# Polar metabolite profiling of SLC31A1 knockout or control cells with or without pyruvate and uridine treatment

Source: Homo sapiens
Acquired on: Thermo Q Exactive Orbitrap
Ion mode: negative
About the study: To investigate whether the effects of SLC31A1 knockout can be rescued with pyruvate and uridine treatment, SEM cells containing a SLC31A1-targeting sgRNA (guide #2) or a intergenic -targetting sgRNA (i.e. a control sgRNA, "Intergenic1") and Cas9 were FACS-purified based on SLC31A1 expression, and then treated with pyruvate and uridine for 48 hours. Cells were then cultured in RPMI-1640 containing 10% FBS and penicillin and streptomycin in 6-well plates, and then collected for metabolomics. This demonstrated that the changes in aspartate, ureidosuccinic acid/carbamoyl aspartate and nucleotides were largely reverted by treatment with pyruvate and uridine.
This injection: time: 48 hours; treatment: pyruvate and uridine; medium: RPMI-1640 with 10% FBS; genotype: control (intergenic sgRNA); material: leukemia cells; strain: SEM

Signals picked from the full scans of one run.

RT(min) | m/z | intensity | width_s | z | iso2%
0.60 | 94.981 | 2.8e6 | 30 | - | -
0.72 | 94.981 | 2.7e6 | 10 | - | -
0.93 | 94.981 | 2.8e6 | 15 | - | -
1.27 | 94.981 | 2.9e6 | 11 | - | -
1.50 | 885.556 | 2.3e6 | 9 | 1 | 23
1.54 | 283.264 | 5.7e6 | 8 | 1 | 2
1.55 | 379.007 | 9.3e7 | 9 | 1 | 9
1.55 | 226.018 | 3.3e7 | 10 | 1 | 4
1.55 | 333.014 | 1.2e7 | 9 | 1 | 16
1.55 | 306.986 | 8.9e6 | 9 | 1 | 9
1.55 | 255.233 | 6.3e6 | 10 | 1 | 2
1.55 | 242.013 | 4.7e6 | 10 | 1 | -
1.55 | 847.007 | 4.6e6 | 9 | 1 | 28
1.55 | 332.006 | 1.8e6 | 9 | - | -
1.55 | 364.987 | 1.8e6 | 9 | 1 | 14
1.55 | 454.969 | 1.7e6 | 9 | 1 | -
1.57 | 422.997 | 9.7e7 | 9 | 1 | 10
1.57 | 350.976 | 5.7e6 | 9 | 1 | 8
1.57 | 153.997 | 2.7e7 | 27 | 1 | 5
1.57 | 152.989 | 2.1e6 | 12 | - | -
1.65 | 374.246 | 1.9e6 | 10 | 1 | -
1.65 | 820.576 | 1.6e6 | 28 | 1 | -
1.89 | 547.963 | 2.0e6 | 13 | 1 | 44
1.92 | 94.981 | 3.2e6 | 33 | - | -
1.97 | 157.123 | 1.6e6 | 27 | 1 | -
2.04 | 346.051 | 2.0e6 | 21 | 1 | -
2.22 | 646.988 | 2.9e6 | 23 | 1 | 19
2.24 | 155.986 | 7.5e6 | 9 | 1 | 32
2.24 | 161.036 | 2.3e6 | 9 | 1 | -
2.27 | 120.999 | 1.2e7 | 12 | - | -
2.27 | 129.056 | 2.5e6 | 11 | 1 | -
2.27 | 121.041 | 1.7e6 | 4 | 1 | -
2.29 | 135.056 | 1.1e8 | 9 | 1 | -
2.29 | 165.067 | 5.8e6 | 12 | 1 | -
2.29 | 237.052 | 5.3e6 | 5 | 1 | 1
2.29 | 461.041 | 2.5e6 | 6 | 1 | 7
2.29 | 149.036 | 1.9e6 | 14 | 1 | -
2.32 | 121.041 | 3.2e6 | 14 | 1 | -
2.42 | 136.060 | 2.7e6 | 12 | - | -
2.49 | 170.001 | 4.7e6 | 15 | 1 | 33
2.49 | 180.988 | 2.9e6 | 76 | - | -
2.57 | 178.992 | 6.4e7 | 78 | 1 | -
2.57 | 148.994 | 5.7e7 | 82 | - | -
2.57 | 193.008 | 1.6e7 | 186 | - | -
2.57 | 222.982 | 1.4e7 | 62 | 1 | -
2.57 | 446.971 | 1.3e7 | 51 | 1 | 8
2.57 | 169.992 | 7.2e6 | 54 | - | -
2.57 | 150.002 | 6.2e6 | 78 | 1 | -
2.57 | 122.007 | 3.9e6 | 57 | - | -
2.57 | 164.989 | 3.6e6 | 163 | 1 | -
2.57 | 147.020 | 3.3e6 | 75 | 1 | -
2.57 | 150.990 | 2.6e6 | 81 | - | -
2.65 | 120.999 | 1.6e7 | 27 | - | -
2.65 | 149.998 | 4.2e6 | 82 | - | -
2.70 | 161.989 | 2.1e6 | 35 | - | -
2.92 | 319.970 | 2.0e6 | 22 | - | -
2.95 | 120.999 | 1.5e7 | 7 | - | -
2.95 | 410.960 | 7.3e6 | 16 | 1 | 8
2.95 | 381.970 | 3.8e6 | 24 | 1 | -
2.95 | 94.981 | 3.3e6 | 13 | - | -
2.97 | 167.994 | 1.7e6 | 18 | - | -
2.99 | 458.909 | 1.6e7 | 31 | - | -
3.00 | 170.010 | 4.2e6 | 22 | 1 | -
3.05 | 124.994 | 2.3e6 | 6 | - | -
3.07 | 274.984 | 2.2e6 | 28 | - | -
3.11 | 459.912 | 2.9e6 | 31 | - | -
3.12 | 365.975 | 1.0e7 | 28 | 1 | 8
3.12 | 122.007 | 3.2e6 | 18 | - | -
3.12 | 460.905 | 2.9e6 | 31 | - | -
3.17 | 120.999 | 1.5e7 | 10 | - | -
3.17 | 169.992 | 7.9e6 | 10 | - | -
3.17 | 124.994 | 3.7e6 | 7 | - | -
3.19 | 426.937 | 1.4e8 | 38 | 1 | 13
3.19 | 138.986 | 1.0e7 | 6 | - | -
3.21 | 338.958 | 7.0e6 | 38 | 1 | 13
3.24 | 120.999 | 1.3e7 | 21 | - | -
3.27 | 186.957 | 5.8e6 | 56 | - | -
3.27 | 153.993 | 3.8e6 | 16 | 1 | -
3.27 | 139.989 | 2.3e6 | 6 | - | -
3.32 | 292.964 | 9.6e6 | 46 | - | -
3.34 | 129.019 | 1.8e7 | 13 | 1 | -
3.34 | 228.951 | 8.6e6 | 36 | - | -
3.34 | 101.024 | 2.4e6 | 12 | - | -
3.37 | 382.947 | 3.4e6 | 47 | - | -
3.37 | 111.009 | 2.5e6 | 15 | - | -
3.39 | 184.961 | 6.6e7 | 57 | - | -
3.39 | 110.991 | 1.2e7 | 12 | - | -
3.39 | 156.959 | 2.9e6 | 52 | - | -
3.39 | 289.954 | 2.7e6 | 47 | - | -
3.39 | 142.963 | 2.2e6 | 31 | - | -
3.41 | 154.963 | 3.0e7 | 59 | - | -
3.41 | 126.968 | 1.3e7 | 57 | - | -
3.41 | 291.957 | 1.8e6 | 38 | - | -
3.44 | 185.964 | 4.8e6 | 47 | - | -
3.44 | 394.761 | 1.7e6 | 9 | - | -
3.46 | 395.020 | 4.7e6 | 11 | - | -
3.46 | 122.991 | 3.2e7 | 15 | - | -
3.46 | 110.991 | 1.8e7 | 4 | - | -
3.46 | 257.874 | 2.3e6 | 9 | - | -
3.48 | 258.010 | 3.2e6 | 9 | - | -
3.49 | 155.966 | 2.5e6 | 57 | - | -
3.51 | 257.959 | 3.4e6 | 7 | - | -
3.51 | 822.914 | 5.2e6 | 29 | - | -
3.51 | 128.964 | 1.8e6 | 37 | - | -
3.54 | 395.175 | 2.4e6 | 15 | - | -
3.56 | 258.010 | 4.5e6 | 9 | - | -
3.56 | 153.993 | 7.7e6 | 18 | 1 | -
3.59 | 184.023 | 1.9e6 | 16 | - | -
3.61 | 106.996 | 3.8e6 | 16 | - | -
3.61 | 258.091 | 3.5e6 | 11 | - | -
3.61 | 123.994 | 3.4e6 | 21 | - | -
3.61 | 395.171 | 2.2e6 | 8 | - | -
3.61 | 307.004 | 1.9e6 | 6 | - | -
3.61 | 194.011 | 1.6e6 | 98 | - | -
3.65 | 277.991 | 2.4e6 | 19 | - | -
3.65 | 262.983 | 1.7e6 | 7 | - | -
3.65 | 307.023 | 1.7e6 | 22 | - | -
3.65 | 395.050 | 1.6e6 | 9 | - | -
3.66 | 153.993 | 9.4e6 | 10 | - | -
3.66 | 257.873 | 3.6e6 | 5 | - | -
3.66 | 394.760 | 2.1e6 | 5 | - | -
3.66 | 258.998 | 1.6e6 | 16 | - | -
3.68 | 200.013 | 1.8e6 | 15 | - | -
3.73 | 110.991 | 2.5e7 | 16 | - | -
3.73 | 106.996 | 4.1e6 | 6 | - | -
3.73 | 153.988 | 2.3e6 | 6 | - | -
3.75 | 258.018 | 2.0e6 | 25 | - | -
3.76 | 94.996 | 3.6e6 | 24 | - | -
3.76 | 395.176 | 3.0e6 | 27 | - | -
3.76 | 123.056 | 2.5e6 | 37 | - | -
3.76 | 154.995 | 1.7e6 | 29 | - | -
3.78 | 307.004 | 2.3e6 | 6 | - | -
3.81 | 175.486 | 2.0e6 | 27 | - | -
3.83 | 262.984 | 2.4e6 | 21 | - | -
3.83 | 87.996 | 1.9e6 | 7 | - | -
3.83 | 201.002 | 1.7e6 | 7 | - | -
3.85 | 394.924 | 6.3e6 | 9 | - | -
3.86 | 153.067 | 2.0e6 | 38 | - | -
3.88 | 154.996 | 2.4e6 | 6 | - | -
3.88 | 176.984 | 1.7e6 | 7 | - | -
3.88 | 152.984 | 1.7e6 | 6 | - | -
3.91 | 215.988 | 2.2e6 | 15 | - | -
3.93 | 110.991 | 2.9e7 | 6 | - | -
3.93 | 258.092 | 5.2e6 | 25 | - | -
3.93 | 257.867 | 4.2e6 | 7 | - | -
3.93 | 153.988 | 2.4e6 | 13 | - | -
3.93 | 112.987 | 2.3e6 | 12 | - | -
3.93 | 394.749 | 2.3e6 | 15 | - | -
3.95 | 258.018 | 2.7e6 | 6 | - | -
3.95 | 151.981 | 5.9e6 | 40 | - | -
3.95 | 124.987 | 3.5e6 | 81 | - | -
3.95 | 154.003 | 2.1e6 | 18 | - | -
3.95 | 197.481 | 1.7e6 | 18 | - | -
3.97 | 394.764 | 2.5e6 | 4 | - | -
3.98 | 94.996 | 3.8e6 | 18 | - | -
3.98 | 154.994 | 2.2e6 | 30 | - | -
3.98 | 353.975 | 1.8e6 | 10 | - | -
4.00 | 154.985 | 9.6e6 | 71 | - | -
4.00 | 106.996 | 5.3e6 | 10 | - | -
4.00 | 306.967 | 2.9e6 | 15 | - | -
4.00 | 87.996 | 2.1e6 | 6 | - | -
4.02 | 258.027 | 2.1e6 | 9 | - | -
4.03 | 153.993 | 1.0e7 | 6 | - | -
4.03 | 245.982 | 7.3e6 | 93 | - | -
4.03 | 111.994 | 2.5e6 | 34 | - | -
4.03 | 286.971 | 1.7e6 | 16 | - | -
4.05 | 398.966 | 3.8e6 | 46 | - | -
4.05 | 179.995 | 1.7e6 | 9 | - | -
4.10 | 257.970 | 1.7e7 | 30 | - | -
4.10 | 107.991 | 7.2e6 | 102 | - | -
4.10 | 258.088 | 4.4e6 | 4 | - | -
4.10 | 215.987 | 2.1e6 | 6 | - | -
4.10 | 234.985 | 2.1e6 | 9 | - | -
4.12 | 258.019 | 2.6e6 | 6 | - | -
4.13 | 394.987 | 8.4e6 | 12 | - | -
4.13 | 87.996 | 2.8e6 | 9 | - | -
4.13 | 394.881 | 1.8e6 | 7 | - | -
4.15 | 258.010 | 7.7e6 | 25 | - | -
4.15 | 307.023 | 2.2e6 | 21 | - | -
4.15 | 175.486 | 2.3e6 | 6 | - | -
4.15 | 228.008 | 1.6e6 | 9 | - | -
4.18 | 229.016 | 2.0e6 | 6 | - | -
4.20 | 394.924 | 9.1e6 | 12 | 1 | -
4.20 | 257.959 | 8.2e6 | 25 | - | -
4.20 | 395.008 | 6.6e6 | 7 | - | -
4.20 | 395.914 | 1.8e6 | 13 | - | -
4.20 | 618.958 | 1.6e6 | 10 | - | -
4.20 | 188.984 | 1.8e6 | 7 | - | -
4.20 | 200.983 | 1.7e6 | 16 | - | -
4.22 | 257.954 | 8.3e6 | 22 | - | -
4.23 | 205.974 | 2.2e6 | 32 | - | -
4.25 | 196.979 | 2.2e7 | 106 | - | -
4.25 | 124.994 | 1.2e7 | 121 | - | -
4.25 | 257.874 | 6.1e6 | 10 | - | -
4.25 | 154.996 | 3.0e6 | 28 | - | -
4.25 | 212.018 | 2.5e6 | 31 | - | -
4.25 | 178.987 | 1.9e6 | 9 | - | -
4.27 | 258.004 | 5.6e6 | 52 | - | -
4.27 | 106.996 | 5.3e6 | 19 | - | -
4.27 | 174.002 | 3.5e6 | 22 | - | -
4.27 | 175.486 | 2.9e6 | 9 | - | -
4.27 | 201.021 | 2.9e6 | 34 | - | -
4.27 | 154.003 | 2.5e6 | 13 | - | -
4.27 | 258.999 | 2.3e6 | 12 | - | -
4.30 | 87.996 | 3.0e6 | 9 | - | -
4.30 | 112.987 | 2.1e6 | 33 | - | -
4.32 | 258.010 | 8.5e6 | 10 | - | -
4.32 | 258.018 | 2.9e6 | 6 | - | -
4.32 | 257.937 | 1.6e6 | 4 | - | -
4.32 | 233.982 | 1.4e7 | 87 | - | -
4.32 | 108.003 | 1.7e6 | 10 | - | -
4.34 | 307.023 | 2.6e6 | 13 | - | -
4.35 | 153.993 | 1.1e7 | 4 | - | -
4.35 | 230.982 | 7.0e6 | 9 | - | -
4.35 | 304.978 | 6.7e6 | 98 | - | -
4.35 | 301.011 | 6.5e6 | 103 | - | -
4.35 | 135.056 | 2.1e6 | 6 | - | -
4.37 | 257.945 | 3.4e6 | 12 | - | -
4.37 | 395.050 | 2.7e6 | 6 | - | -
4.37 | 258.026 | 2.5e6 | 15 | - | -
4.37 | 257.967 | 1.8e7 | 108 | - | -
4.37 | 242.982 | 1.6e7 | 108 | 1 | -
4.37 | 258.000 | 7.5e6 | 103 | - | -
4.37 | 395.000 | 5.6e6 | 96 | - | -
4.37 | 395.173 | 4.4e6 | 17 | - | -
4.37 | 94.996 | 4.1e6 | 19 | - | -
4.39 | 396.022 | 1.7e6 | 19 | - | -
4.40 | 257.868 | 5.4e6 | 4 | - | -
4.40 | 277.975 | 5.1e6 | 95 | - | -
4.40 | 306.967 | 3.6e6 | 5 | - | -
4.40 | 205.974 | 3.0e6 | 13 | - | -
4.42 | 395.008 | 7.7e6 | 9 | - | -
4.42 | 307.015 | 1.8e6 | 13 | - | -
4.42 | 168.984 | 5.2e6 | 117 | - | -
4.42 | 198.002 | 3.4e6 | 71 | - | -
4.45 | 261.973 | 3.5e6 | 7 | - | -
4.45 | 201.002 | 1.9e6 | 16 | - | -
4.45 | 228.008 | 1.8e6 | 13 | - | -
4.45 | 228.951 | 1.8e6 | 6 | - | -
4.47 | 257.938 | 2.0e6 | 7 | - | -
4.47 | 352.971 | 1.3e7 | 99 | - | -
4.47 | 309.985 | 7.6e6 | 87 | - | -
4.47 | 216.979 | 6.5e6 | 101 | - | -
4.47 | 106.996 | 5.1e6 | 6 | - | -
4.47 | 394.761 | 4.2e6 | 12 | - | -
4.47 | 184.023 | 3.2e6 | 22 | - | -
4.47 | 175.486 | 3.0e6 | 9 | - | -
4.47 | 200.013 | 2.5e6 | 38 | - | -
4.47 | 188.984 | 2.1e6 | 13 | - | -
4.50 | 139.989 | 2.1e7 | 66 | - | -
4.50 | 351.979 | 1.9e7 | 106 | - | -
4.50 | 395.179 | 4.0e6 | 10 | - | -
4.50 | 87.996 | 3.8e6 | 13 | - | -
4.50 | 168.046 | 2.1e6 | 18 | - | -
4.50 | 152.984 | 2.1e6 | 15 | - | -
4.50 | 152.985 | 2.1e6 | 13 | - | -
4.52 | 257.945 | 3.2e6 | 13 | - | -
4.52 | 171.988 | 6.1e6 | 95 | - | -
4.52 | 204.979 | 5.3e6 | 102 | - | -
4.52 | 275.972 | 5.1e6 | 81 | - | -
4.52 | 232.993 | 2.9e6 | 29 | - | -
4.52 | 353.975 | 1.8e6 | 14 | - | -
4.54 | 395.008 | 5.4e6 | 4 | - | -
4.54 | 307.023 | 2.6e6 | 6 | - | -
4.55 | 277.991 | 3.3e6 | 7 | - | -
4.57 | 258.010 | 8.6e6 | 15 | - | -
4.57 | 398.959 | 5.8e6 | 75 | - | -
4.57 | 134.007 | 3.8e6 | 87 | - | -
4.57 | 139.023 | 2.5e6 | 24 | - | -
4.57 | 135.056 | 2.3e6 | 10 | - | -
4.59 | 257.953 | 8.7e6 | 44 | - | -
4.60 | 258.092 | 6.3e6 | 8 | 1 | -
4.60 | 106.996 | 5.5e6 | 13 | - | -
4.60 | 795.941 | 2.7e6 | 10 | - | -
4.60 | 235.977 | 1.7e6 | 7 | - | -
4.61 | 258.026 | 2.3e6 | 12 | - | -
4.62 | 153.993 | 9.8e6 | 4 | - | -
4.62 | 257.869 | 5.0e6 | 6 | - | -
4.62 | 394.751 | 3.2e6 | 7 | - | -
4.62 | 202.987 | 2.7e6 | 90 | - | -
4.64 | 212.984 | 5.8e6 | 101 | - | -
4.64 | 258.095 | 5.1e6 | 3 | - | -
4.67 | 258.985 | 3.6e8 | 106 | - | -
4.67 | 259.984 | 2.7e8 | 108 | - | -
4.67 | 275.980 | 5.0e7 | 108 | - | -
4.67 | 230.990 | 3.6e7 | 105 | - | -
4.67 | 110.991 | 3.4e7 | 31 | - | -
4.67 | 261.980 | 2.2e7 | 105 | - | -
4.67 | 306.967 | 3.5e6 | 9 | - | -
4.67 | 164.018 | 3.5e6 | 117 | - | -
4.67 | 352.981 | 2.7e6 | 68 | - | -
4.67 | 154.003 | 2.6e6 | 6 | - | -
4.69 | 213.992 | 2.3e7 | 108 | - | -
4.69 | 256.974 | 4.4e6 | 93 | - | -
4.69 | 154.996 | 3.1e6 | 18 | - | -
4.71 | 394.924 | 9.9e6 | 6 | - | -
4.72 | 153.993 | 1.0e7 | 6 | - | -
4.72 | 135.986 | 6.9e6 | 118 | - | -
4.72 | 257.963 | 6.5e6 | 72 | - | -
4.72 | 175.010 | 5.4e6 | 98 | - | -
4.72 | 94.996 | 3.9e6 | 13 | - | -
4.72 | 229.998 | 2.0e6 | 16 | - | -
4.74 | 394.761 | 4.1e6 | 16 | - | -
4.74 | 395.188 | 1.6e6 | 4 | - | -
4.74 | 203.995 | 8.3e6 | 87 | - | -
4.74 | 244.974 | 7.2e6 | 103 | - | -
4.74 | 214.995 | 4.8e6 | 6 | - | -
4.74 | 307.004 | 3.7e6 | 9 | - | -
4.74 | 176.984 | 1.8e6 | 16 | - | -
4.74 | 428.934 | 1.7e6 | 4 | - | -
4.76 | 257.981 | 2.6e9 | 108 | - | -
4.76 | 303.975 | 4.3e7 | 108 | - | -
4.77 | 138.986 | 3.6e8 | 109 | 1 | 5
4.77 | 229.987 | 3.0e8 | 106 | - | -
4.77 | 259.977 | 2.2e8 | 109 | - | -
4.77 | 273.976 | 5.4e7 | 106 | - | -
4.77 | 199.010 | 1.9e7 | 105 | - | -
4.77 | 227.005 | 1.6e7 | 101 | 1 | -
4.77 | 151.981 | 8.1e6 | 80 | - | -
4.77 | 217.987 | 7.0e6 | 98 | - | -
4.77 | 185.969 | 5.7e6 | 47 | - | -
4.77 | 215.995 | 5.5e6 | 105 | - | -
4.77 | 162.002 | 5.2e6 | 101 | - | -
4.77 | 225.997 | 3.1e6 | 15 | - | -
4.77 | 154.994 | 2.8e6 | 30 | - | -
4.77 | 307.000 | 2.4e6 | 7 | - | -
4.77 | 108.003 | 1.6e6 | 10 | - | -
4.79 | 398.967 | 5.6e6 | 56 | - | -
4.79 | 169.992 | 1.0e8 | 112 | - | -
4.79 | 87.996 | 4.6e6 | 10 | - | -
4.79 | 261.974 | 3.7e6 | 13 | - | -
4.79 | 188.984 | 1.8e6 | 18 | - | -
4.82 | 123.994 | 4.4e6 | 101 | - | -
4.82 | 112.987 | 2.6e6 | 21 | - | -
4.82 | 258.025 | 2.1e6 | 34 | - | -
4.82 | 234.970 | 1.7e6 | 15 | - | -
4.82 | 147.030 | 1.7e6 | 7 | - | -
4.84 | 395.036 | 4.1e6 | 6 | - | -
4.84 | 350.976 | 1.4e8 | 107 | - | -
4.84 | 228.979 | 7.0e6 | 59 | - | -
4.84 | 394.931 | 6.7e6 | 98 | - | -
4.84 | 394.753 | 4.0e6 | 6 | - | -
4.84 | 262.988 | 3.7e6 | 74 | - | -
4.84 | 153.988 | 2.4e6 | 10 | - | -
4.86 | 257.959 | 7.7e6 | 3 | - | -
4.86 | 261.214 | 3.0e6 | 108 | - | -
4.87 | 152.989 | 2.0e8 | 121 | 1 | -
4.87 | 260.992 | 3.3e7 | 99 | - | -
4.87 | 231.982 | 2.6e7 | 105 | - | -
4.87 | 200.018 | 2.2e7 | 111 | - | -
4.87 | 201.992 | 7.5e6 | 103 | - | -
4.87 | 87.996 | 5.4e6 | 7 | - | -
4.87 | 212.018 | 2.3e6 | 24 | - | -
4.87 | 229.998 | 1.9e6 | 7 | - | -
4.89 | 231.993 | 8.4e6 | 3 | - | -
4.89 | 394.924 | 7.3e6 | 4 | 1 | -
4.89 | 257.945 | 4.0e6 | 12 | - | -
4.89 | 395.049 | 2.5e6 | 12 | - | -
4.89 | 231.990 | 2.3e7 | 84 | - | -
4.89 | 172.023 | 9.5e6 | 103 | - | -
4.89 | 189.992 | 3.3e6 | 34 | - | -
4.89 | 156.001 | 2.2e6 | 9 | - | -
4.89 | 235.977 | 1.6e6 | 7 | - | -
4.91 | 396.961 | 1.9e8 | 99 | 1 | -
4.92 | 307.989 | 6.9e7 | 105 | - | -
4.92 | 308.981 | 4.9e7 | 106 | - | -
4.92 | 394.992 | 1.4e7 | 105 | - | -
4.92 | 395.165 | 3.6e6 | 12 | - | -
4.92 | 243.985 | 2.2e6 | 22 | - | -
4.94 | 792.940 | 8.4e7 | 64 | - | -
4.94 | 155.993 | 2.0e7 | 102 | - | -
4.94 | 205.987 | 1.0e7 | 109 | - | -
4.94 | 278.983 | 4.2e6 | 25 | - | -
4.94 | 201.021 | 3.6e6 | 28 | - | -
4.94 | 795.942 | 3.5e6 | 10 | - | -
4.94 | 139.023 | 2.6e6 | 58 | - | -
4.94 | 200.983 | 1.7e6 | 6 | - | -
4.96 | 307.022 | 2.7e6 | 10 | - | -
4.96 | 123.999 | 9.7e6 | 87 | - | -
4.96 | 308.990 | 8.1e6 | 93 | - | -
4.96 | 171.015 | 5.6e6 | 105 | - | -
4.96 | 226.009 | 5.1e6 | 87 | - | -
4.96 | 184.023 | 2.1e6 | 31 | - | -
4.96 | 201.002 | 1.7e6 | 31 | - | -
4.98 | 277.990 | 3.8e6 | 24 | - | -
4.98 | 396.022 | 2.0e6 | 13 | - | -
4.99 | 153.993 | 1.0e7 | 16 | - | -
4.99 | 198.990 | 9.7e6 | 109 | - | -
4.99 | 106.996 | 5.3e6 | 18 | - | -
4.99 | 177.979 | 3.6e6 | 89 | - | -
4.99 | 123.986 | 3.3e6 | 28 | - | -
4.99 | 153.988 | 3.3e6 | 6 | - | -
4.99 | 205.974 | 2.9e6 | 34 | - | -
4.99 | 215.987 | 2.2e6 | 13 | - | -
4.99 | 353.975 | 2.1e6 | 13 | - | -
5.01 | 260.980 | 2.9e7 | 106 | - | -
5.01 | 257.936 | 2.4e6 | 7 | - | -
5.01 | 394.965 | 2.3e9 | 98 | 1 | -
5.01 | 306.986 | 5.4e8 | 106 | - | -
5.01 | 790.942 | 3.5e8 | 64 | 1 | -
